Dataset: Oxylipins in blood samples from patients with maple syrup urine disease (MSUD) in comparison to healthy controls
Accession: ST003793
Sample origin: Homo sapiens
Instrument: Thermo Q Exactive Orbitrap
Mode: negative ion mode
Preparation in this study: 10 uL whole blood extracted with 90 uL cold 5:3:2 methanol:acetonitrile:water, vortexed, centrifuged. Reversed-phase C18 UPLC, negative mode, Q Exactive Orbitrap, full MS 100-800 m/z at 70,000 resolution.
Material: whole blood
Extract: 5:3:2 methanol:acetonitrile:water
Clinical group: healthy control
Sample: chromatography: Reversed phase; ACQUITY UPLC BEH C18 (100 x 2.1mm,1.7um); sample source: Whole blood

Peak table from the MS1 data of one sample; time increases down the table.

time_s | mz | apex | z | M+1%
90 | 270.146 | 7.3e4 | - | -
91 | 550.244 | 9.1e4 | - | -
91 | 577.914 | 6.8e4 | - | -
92 | 317.864 | 7.8e4 | - | -
92 | 259.130 | 7.2e4 | - | -
92 | 484.174 | 2.4e5 | - | -
92 | 519.221 | 8.6e4 | - | -
92 | 202.083 | 7.5e4 | - | -
92 | 136.893 | 7.4e4 | - | -
92 | 189.002 | 4.7e5 | - | -
92 | 478.187 | 3.1e5 | 1 | 29
92 | 196.108 | 2.3e5 | - | -
92 | 224.104 | 2.1e5 | - | -
92 | 155.892 | 1.2e5 | - | -
92 | 249.136 | 1.0e5 | - | -
92 | 242.115 | 1.0e5 | - | -
92 | 191.082 | 9.8e4 | - | -
92 | 385.851 | 9.6e4 | - | -
92 | 277.131 | 8.5e4 | - | -
92 | 123.066 | 7.3e4 | - | -
92 | 275.152 | 7.2e4 | - | -
92 | 217.073 | 7.0e4 | - | -
92 | 248.115 | 6.8e4 | - | -
92 | 187.015 | 6.6e4 | - | -
93 | 236.104 | 3.2e5 | - | -
93 | 129.066 | 2.3e5 | - | -
93 | 156.077 | 1.3e5 | - | -
93 | 240.099 | 1.1e5 | - | -
93 | 122.071 | 9.1e4 | - | -
93 | 312.122 | 6.4e4 | - | -
93 | 268.130 | 6.4e4 | - | -
93 | 194.093 | 5.4e5 | - | -
93 | 212.104 | 1.7e5 | - | -
93 | 140.082 | 1.2e5 | - | -
93 | 232.120 | 1.1e5 | - | -
93 | 223.120 | 9.5e4 | - | -
93 | 156.085 | 9.1e4 | - | -
93 | 207.125 | 8.9e4 | - | -
93 | 249.099 | 8.5e4 | - | -
93 | 254.115 | 8.1e4 | - | -
93 | 251.115 | 1.4e5 | - | -
93 | 104.042 | 7.3e4 | - | -
93 | 239.115 | 6.5e4 | - | -
94 | 189.010 | 8.3e4 | - | -
94 | 107.049 | 1.6e5 | - | -
94 | 239.060 | 8.7e4 | - | -
94 | 136.893 | 7.5e4 | - | -
95 | 136.963 | 6.3e4 | - | -
95 | 140.058 | 8.2e4 | - | -
95 | 238.120 | 1.1e5 | - | -
95 | 464.188 | 1.0e5 | - | -
95 | 132.019 | 7.2e4 | - | -
95 | 166.086 | 6.1e4 | - | -
96 | 165.066 | 4.8e5 | - | -
96 | 143.045 | 4.5e5 | - | -
96 | 190.098 | 3.5e5 | - | -
96 | 208.109 | 3.3e5 | - | -
96 | 221.104 | 2.3e5 | - | -
96 | 171.077 | 2.3e5 | - | -
96 | 151.087 | 2.3e5 | - | -
96 | 188.082 | 2.0e5 | - | -
96 | 147.055 | 1.9e5 | - | -
96 | 174.077 | 1.3e5 | - | -
96 | 260.115 | 1.1e5 | - | -
96 | 165.085 | 9.4e4 | - | -
96 | 231.088 | 8.8e4 | - | -
96 | 184.108 | 7.9e4 | - | -
96 | 241.109 | 7.3e4 | - | -
96 | 317.863 | 6.5e4 | - | -
96 | 115.029 | 5.9e4 | - | -
96 | 167.082 | 5.0e5 | - | -
96 | 153.102 | 4.3e5 | - | -
96 | 215.103 | 1.0e5 | - | -
96 | 171.027 | 9.3e4 | - | -
96 | 232.084 | 7.4e4 | - | -
97 | 228.099 | 8.5e4 | - | -
97 | 136.893 | 7.9e4 | - | -
97 | 209.129 | 6.6e4 | - | -
97 | 208.072 | 1.1e5 | - | -
97 | 263.115 | 9.6e4 | - | -
97 | 173.117 | 6.8e4 | - | -
97 | 268.130 | 6.0e4 | - | -
98 | 183.077 | 5.0e5 | - | -
98 | 137.071 | 4.3e5 | - | -
98 | 168.077 | 3.7e5 | - | -
98 | 206.093 | 3.7e5 | - | -
98 | 179.082 | 2.6e5 | - | -
98 | 237.099 | 1.7e5 | - | -
98 | 186.929 | 1.6e5 | - | -
98 | 202.108 | 1.4e5 | - | -
98 | 209.104 | 1.3e5 | - | -
98 | 173.056 | 9.6e4 | - | -
98 | 258.136 | 6.6e4 | - | -
98 | 109.003 | 6.6e4 | - | -
98 | 140.034 | 6.3e4 | - | -
98 | 136.963 | 6.3e4 | - | -
98 | 254.067 | 1.6e5 | - | -
98 | 532.198 | 1.0e5 | - | -
98 | 310.931 | 7.7e4 | - | -
98 | 188.856 | 7.2e4 | - | -
98 | 123.038 | 6.9e4 | - | -
98 | 214.083 | 9.4e4 | - | -
98 | 162.030 | 6.6e4 | - | -
100 | 136.893 | 8.4e4 | - | -
100 | 266.151 | 6.4e4 | - | -
100 | 231.932 | 6.1e4 | - | -
100 | 180.912 | 2.8e5 | - | -
100 | 192.077 | 2.6e5 | - | -
100 | 165.055 | 1.8e5 | - | -
100 | 185.092 | 1.4e5 | - | -
100 | 156.056 | 9.2e4 | - | -
100 | 241.012 | 7.6e4 | - | -
100 | 188.057 | 7.4e4 | - | -
100 | 150.030 | 1.8e5 | - | -
100 | 232.109 | 8.6e4 | - | -
100 | 185.117 | 7.0e4 | - | -
100 | 223.108 | 6.9e4 | - | -
100 | 115.014 | 6.7e4 | - | -
100 | 353.840 | 6.7e4 | - | -
100 | 322.887 | 6.6e4 | - | -
100 | 100.003 | 6.2e4 | - | -
100 | 452.802 | 6.1e4 | - | -
101 | 119.034 | 2.9e5 | - | -
101 | 167.056 | 1.0e5 | - | -
101 | 135.019 | 9.8e4 | - | -
101 | 252.099 | 7.0e4 | - | -
101 | 132.019 | 6.4e4 | - | -
101 | 226.119 | 7.6e4 | - | -
101 | 161.046 | 1.9e5 | - | -
101 | 218.093 | 1.2e5 | - | -
101 | 226.083 | 6.7e4 | - | -
102 | 206.967 | 8.2e4 | - | -
102 | 145.061 | 6.3e4 | - | -
102 | 112.050 | 1.4e5 | - | -
102 | 159.077 | 8.0e4 | - | -
102 | 220.084 | 6.7e4 | - | -
102 | 179.093 | 1.5e5 | - | -
102 | 275.152 | 7.5e4 | - | -
102 | 258.136 | 6.0e4 | - | -
103 | 154.894 | 1.1e5 | - | -
103 | 136.893 | 8.4e4 | - | -
103 | 144.922 | 9.0e4 | - | -
103 | 137.054 | 8.8e4 | - | -
103 | 265.131 | 8.5e4 | - | -
103 | 115.029 | 7.8e4 | - | -
103 | 519.221 | 6.9e4 | - | -
103 | 149.082 | 6.7e4 | - | -
103 | 343.973 | 6.4e4 | - | -
103 | 111.055 | 2.9e5 | - | -
103 | 193.072 | 1.9e5 | - | -
103 | 195.077 | 1.6e5 | - | -
103 | 173.046 | 1.2e5 | - | -
103 | 168.040 | 1.1e5 | - | -
103 | 153.030 | 9.5e4 | - | -
103 | 200.093 | 8.9e4 | - | -
103 | 214.073 | 8.7e4 | - | -
103 | 158.071 | 8.5e4 | - | -
103 | 132.019 | 6.3e4 | - | -
104 | 160.051 | 2.5e5 | - | -
104 | 480.797 | 1.8e5 | - | -
104 | 152.082 | 1.7e5 | - | -
104 | 127.014 | 1.7e5 | - | -
104 | 216.089 | 1.3e5 | - | -
104 | 108.055 | 1.1e5 | - | -
104 | 177.066 | 1.1e5 | - | -
104 | 162.078 | 1.0e5 | - | -
104 | 117.044 | 1.0e5 | - | -
104 | 170.056 | 9.8e4 | - | -
104 | 194.056 | 9.4e4 | - | -
104 | 223.083 | 9.4e4 | - | -
104 | 167.045 | 8.8e4 | - | -
104 | 149.054 | 8.8e4 | - | -
104 | 158.035 | 8.6e4 | - | -
104 | 259.130 | 6.8e4 | - | -
104 | 160.975 | 1.6e5 | - | -
104 | 193.109 | 1.2e5 | - | -
104 | 274.131 | 9.5e4 | - | -
104 | 217.073 | 7.9e4 | - | -
104 | 150.055 | 7.5e4 | - | -
104 | 203.057 | 6.8e4 | - | -
104 | 100.003 | 6.5e4 | - | -
104 | 163.050 | 9.4e4 | - | -
104 | 181.072 | 8.9e4 | - | -
104 | 239.115 | 7.3e4 | - | -
104 | 172.051 | 7.3e4 | - | -
104 | 248.115 | 6.8e4 | - | -
104 | 147.030 | 5.9e4 | - | -
105 | 205.109 | 3.7e5 | - | -
105 | 146.035 | 2.3e5 | - | -
105 | 205.073 | 1.4e5 | - | -
105 | 182.056 | 1.2e5 | - | -
105 | 198.078 | 1.1e5 | - | -
105 | 165.040 | 8.5e4 | - | -
105 | 232.084 | 8.0e4 | - | -
105 | 246.100 | 7.5e4 | - | -
105 | 104.024 | 7.3e4 | - | -
105 | 262.131 | 6.8e4 | - | -
105 | 452.802 | 7.1e4 | - | -
106 | 149.046 | 3.1e5 | - | -
106 | 118.965 | 9.4e4 | - | -
106 | 103.013 | 9.1e4 | - | -
106 | 175.062 | 4.0e5 | - | -
106 | 172.062 | 1.3e5 | - | -
106 | 119.060 | 1.2e5 | - | -
106 | 139.061 | 8.2e4 | - | -
106 | 170.832 | 6.7e4 | - | -
106 | 204.088 | 1.0e5 | - | -
106 | 441.962 | 7.1e4 | - | -
106 | 206.082 | 6.7e4 | - | -
106 | 260.916 | 6.4e4 | - | -
107 | 148.918 | 1.3e5 | - | -
107 | 100.003 | 6.2e4 | - | -
107 | 191.057 | 1.5e5 | - | -
107 | 183.897 | 7.9e4 | - | -
107 | 242.105 | 7.2e4 | - | -
107 | 195.810 | 6.7e4 | - | -
108 | 247.120 | 1.8e5 | - | -
108 | 142.040 | 1.0e5 | - | -
108 | 107.037 | 9.6e4 | - | -
108 | 136.893 | 8.5e4 | - | -
108 | 122.060 | 6.9e4 | - | -
108 | 252.135 | 6.7e4 | - | -
108 | 204.966 | 6.0e4 | - | -
108 | 458.161 | 3.4e5 | 1 | 23
108 | 202.073 | 1.6e5 | - | -
108 | 244.120 | 1.1e5 | - | -
109 | 146.922 | 3.2e5 | - | -
109 | 130.982 | 2.8e5 | - | -
109 | 179.101 | 1.5e5 | - | -
109 | 217.109 | 3.9e5 | - | -
109 | 105.044 | 2.2e5 | - | -
109 | 190.061 | 1.0e5 | - | -
109 | 323.885 | 8.7e4 | - | -
109 | 261.914 | 8.4e4 | - | -
109 | 235.926 | 6.1e4 | - | -
109 | 157.051 | 3.5e5 | - | -
109 | 193.926 | 3.3e5 | - | -
109 | 146.071 | 2.6e5 | - | -
109 | 186.078 | 2.1e5 | - | -
109 | 187.062 | 2.0e5 | - | -
109 | 506.218 | 1.4e5 | - | -
109 | 176.046 | 1.3e5 | - | -
109 | 136.891 | 9.6e4 | - | -
109 | 228.089 | 8.9e4 | - | -
109 | 133.059 | 8.9e4 | - | -
109 | 256.120 | 8.8e4 | - | -
109 | 164.065 | 7.5e4 | - | -
109 | 322.887 | 7.4e4 | - | -
109 | 262.131 | 7.1e4 | - | -
109 | 184.062 | 7.0e4 | - | -
109 | 258.136 | 6.3e4 | - | -
109 | 263.151 | 6.3e4 | - | -
110 | 231.932 | 6.2e4 | - | -
110 | 420.181 | 1.3e5 | - | -
110 | 376.155 | 6.7e4 | - | -
110 | 210.077 | 4.0e5 | - | -
110 | 464.208 | 1.0e5 | - | -
110 | 136.931 | 9.3e4 | - | -
111 | 375.120 | 2.9e5 | - | -
111 | 194.923 | 9.6e4 | - | -
111 | 183.066 | 7.7e4 | - | -
111 | 204.066 | 3.9e5 | - | -
111 | 317.115 | 1.8e5 | - | -
112 | 550.244 | 7.9e4 | - | -
112 | 150.946 | 7.4e4 | - | -
112 | 126.018 | 6.0e4 | - | -
112 | 149.936 | 4.2e5 | - | -
112 | 192.928 | 2.7e5 | - | -
112 | 255.088 | 1.6e5 | - | -
112 | 219.124 | 1.4e5 | - | -
112 | 136.893 | 1.0e5 | - | -
112 | 246.886 | 8.0e4 | - | -
112 | 208.061 | 7.4e4 | - | -
112 | 387.121 | 7.0e4 | - | -
112 | 139.907 | 7.0e4 | - | -
112 | 114.933 | 4.3e5 | - | -
112 | 227.093 | 1.4e5 | - | -
112 | 231.931 | 6.6e4 | - | -
113 | 168.988 | 3.9e5 | - | -
113 | 212.979 | 1.8e5 | - | -
113 | 377.136 | 1.6e5 | - | -
113 | 183.102 | 1.5e5 | - | -
113 | 104.952 | 7.4e4 | - | -
113 | 141.055 | 5.9e4 | - | -
114 | 490.187 | 2.7e5 | 1 | 26
114 | 463.943 | 6.0e4 | - | -
114 | 385.169 | 2.2e5 | - | -
114 | 544.198 | 1.5e5 | - | -
114 | 560.228 | 7.8e4 | - | -
114 | 610.265 | 7.1e4 | - | -
114 | 472.176 | 6.4e4 | - | -
114 | 139.075 | 6.3e4 | - | -
114 | 197.807 | 9.0e4 | - | -
114 | 163.839 | 9.0e4 | - | -
114 | 520.197 | 6.7e4 | - | -
114 | 146.982 | 6.4e4 | - | -
114 | 154.990 | 6.2e4 | - | -
115 | 197.081 | 1.6e5 | - | -
115 | 534.213 | 1.5e5 | - | -
115 | 331.133 | 1.4e5 | - | -
115 | 488.171 | 1.0e5 | - | -
115 | 498.154 | 7.8e4 | - | -
115 | 201.113 | 3.5e5 | - | -
115 | 443.078 | 1.1e5 | - | -
115 | 165.836 | 9.8e4 | - | -
115 | 154.897 | 7.5e4 | - | -
115 | 195.810 | 7.0e4 | - | -
115 | 706.287 | 6.6e4 | - | -
116 | 164.926 | 5.1e5 | - | -
116 | 160.935 | 2.8e5 | - | -
116 | 457.091 | 1.8e5 | - | -
116 | 261.136 | 1.2e5 | - | -
116 | 564.225 | 7.1e4 | - | -
116 | 170.832 | 6.8e4 | - | -
116 | 159.938 | 6.6e4 | - | -
116 | 116.923 | 6.4e4 | - | -
116 | 153.946 | 6.4e4 | - | -
116 | 504.203 | 3.8e5 | 1 | 23
116 | 118.926 | 2.7e5 | - | -
116 | 315.135 | 1.5e5 | - | -
116 | 389.136 | 1.4e5 | - | -
116 | 648.199 | 1.2e5 | - | -
116 | 417.084 | 8.9e4 | - | -
116 | 459.051 | 8.2e4 | - | -
116 | 558.214 | 6.1e4 | - | -
116 | 486.191 | 6.0e4 | - | -
116 | 241.012 | 6.0e4 | - | -
116 | 427.100 | 6.0e4 | - | -
116 | 479.072 | 5.9e4 | - | -
116 | 166.923 | 1.6e5 | - | -
116 | 489.179 | 1.0e5 | - | -
116 | 316.071 | 6.1e4 | - | -
116 | 594.877 | 5.9e4 | - | -
117 | 260.049 | 1.5e5 | - | -
117 | 532.163 | 8.8e4 | - | -
117 | 116.931 | 6.5e4 | - | -
117 | 270.078 | 5.3e5 | 1 | 14
117 | 175.097 | 4.9e5 | - | -
117 | 456.179 | 4.6e5 | - | -
117 | 332.049 | 1.2e5 | - | -
117 | 549.232 | 6.5e4 | - | -
117 | 131.035 | 1.3e5 | - | -
118 | 490.223 | 3.9e5 | 1 | 24
118 | 317.114 | 3.4e5 | 1 | 17
118 | 484.232 | 9.5e4 | - | -
118 | 231.124 | 1.6e5 | - | -
118 | 714.292 | 1.2e5 | - | -
119 | 232.994 | 1.5e5 | - | -
119 | 160.039 | 6.8e4 | - | -
119 | 216.106 | 4.7e5 | - | -
119 | 448.176 | 1.3e5 | - | -
119 | 469.140 | 1.1e5 | - | -
119 | 172.116 | 3.6e5 | - | -
119 | 284.094 | 1.0e5 | - | -
120 | 518.218 | 5.4e5 | 1 | 29
120 | 152.034 | 4.7e5 | - | -
120 | 199.006 | 2.7e5 | - | -
120 | 273.125 | 1.5e5 | - | -
120 | 207.050 | 1.1e5 | - | -
120 | 469.208 | 8.8e4 | - | -
120 | 116.070 | 2.4e5 | - | -
120 | 632.205 | 1.0e5 | - | -
121 | 255.114 | 1.1e5 | - | -
121 | 228.087 | 1.8e5 | - | -
121 | 499.187 | 3.1e5 | 1 | 23
121 | 486.191 | 7.7e4 | - | -
121 | 439.198 | 6.1e4 | - | -
122 | 450.192 | 2.2e5 | - | -
122 | 446.197 | 1.9e5 | - | -
122 | 532.196 | 1.4e5 | - | -
122 | 444.182 | 8.6e4 | - | -
122 | 550.245 | 6.1e4 | - | -
122 | 147.920 | 1.9e5 | - | -
122 | 692.308 | 7.7e4 | - | -
122 | 194.082 | 6.3e4 | - | -
122 | 137.023 | 1.8e5 | - | -
123 | 245.097 | 1.5e5 | - | -
123 | 180.859 | 6.8e4 | - | -
123 | 478.214 | 6.4e4 | - | -
123 | 343.140 | 3.9e5 | 1 | 19
123 | 307.080 | 1.2e5 | - | -
123 | 118.931 | 8.4e4 | - | -
123 | 310.932 | 6.8e4 | - | -
124 | 177.040 | 1.3e5 | - | -
124 | 294.056 | 8.3e4 | - | -
124 | 454.163 | 2.9e5 | - | -
124 | 509.538 | 1.3e5 | - | -
124 | 540.117 | 1.0e5 | - | -
124 | 441.213 | 8.9e4 | - | -
124 | 457.182 | 8.7e4 | - | -
124 | 442.166 | 8.4e4 | - | -
124 | 164.071 | 7.4e4 | - | -
124 | 478.203 | 7.3e4 | - | -
124 | 315.099 | 7.3e4 | - | -
124 | 457.163 | 6.5e4 | - | -
124 | 544.129 | 4.3e5 | 1 | 27
124 | 560.101 | 3.4e5 | 1 | 28
124 | 550.146 | 3.0e5 | 1 | 26
124 | 514.185 | 2.8e5 | 1 | 29
124 | 506.218 | 2.7e5 | 1 | 32
